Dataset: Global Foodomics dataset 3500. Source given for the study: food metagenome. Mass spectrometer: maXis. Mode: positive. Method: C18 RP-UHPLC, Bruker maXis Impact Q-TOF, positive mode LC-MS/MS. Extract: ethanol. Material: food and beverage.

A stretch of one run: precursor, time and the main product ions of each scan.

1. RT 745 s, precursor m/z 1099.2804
m/z: 227.200; 309.281; 310.284; 1095.739; 1096.064; 1096.254; 1096.740; 1097.415; 1099.278
Abund: 5; 11; 3; 3; 3; 4; 7; 4; 100

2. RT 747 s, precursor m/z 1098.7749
m/z: 309.270; 1095.726; 1096.420; 1096.738; 1098.776
Abund: 11; 7; 4; 4; 100

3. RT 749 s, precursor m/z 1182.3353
m/z: 307.267; 309.276; 1099.788; 1178.332; 1178.830; 1179.337; 1179.845; 1180.354; 1182.328
Abund: 5; 13; 5; 8; 6; 14; 10; 6; 100

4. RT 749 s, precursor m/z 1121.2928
m/z: 309.277; 310.282; 1121.293
Abund: 13; 6; 100

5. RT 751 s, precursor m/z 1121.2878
m/z: 227.200; 309.276; 1121.289
Abund: 4; 10; 100

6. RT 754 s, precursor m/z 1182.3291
m/z: 307.264; 309.277; 1178.310; 1178.811; 1179.344; 1179.835; 1180.345; 1182.331
Abund: 6; 8; 3; 6; 14; 10; 5; 100

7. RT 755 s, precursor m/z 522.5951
m/z: 522.598
Abund: 100

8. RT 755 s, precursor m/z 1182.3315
m/z: 307.262; 309.278; 1178.313; 1178.833; 1179.333; 1179.838; 1180.330; 1182.328
Abund: 10; 13; 3; 7; 16; 8; 5; 100

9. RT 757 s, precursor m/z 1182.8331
m/z: 309.278; 310.285; 1178.818; 1179.328; 1179.840; 1180.333; 1180.818; 1182.830
Abund: 8; 5; 5; 9; 11; 6; 6; 100

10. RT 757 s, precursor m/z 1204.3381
m/z: 307.263; 309.275; 1200.853; 1201.347; 1201.823; 1204.347
Abund: 8; 7; 6; 6; 4; 100

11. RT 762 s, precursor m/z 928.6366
m/z: 309.276; 928.634
Abund: 6; 100

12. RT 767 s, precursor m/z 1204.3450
m/z: 307.262; 309.279; 1200.828; 1201.339; 1201.859; 1202.345; 1204.344
Abund: 4; 8; 4; 8; 7; 5; 100

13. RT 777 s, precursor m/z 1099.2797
m/z: 227.202; 309.278; 1096.406; 1097.061; 1097.765; 1099.279
Abund: 5; 9; 4; 4; 3; 100

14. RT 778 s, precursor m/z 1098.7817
m/z: 227.200; 309.279; 1095.403; 1095.752; 1096.294; 1096.824; 1097.063; 1098.776
Abund: 6; 9; 3; 3; 4; 3; 3; 100

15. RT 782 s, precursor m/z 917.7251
m/z: 317.205; 319.226; 599.505; 637.484; 638.481; 913.618; 913.959; 914.289; 914.632; 914.965; 915.297; 915.702; 917.722
Abund: 2; 6; 3; 10; 3; 3; 13; 13; 11; 4; 2; 6; 100

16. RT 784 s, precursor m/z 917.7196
m/z: 309.282; 317.211; 319.223; 599.509; 600.514; 621.487; 622.487; 637.480; 638.484; 639.486; 913.631; 913.958; 914.296; 914.629; 914.972; 915.708; 917.723
Abund: 1; 2; 5; 2; 1; 2; 2; 7; 3; 1; 1; 6; 10; 6; 3; 5; 100
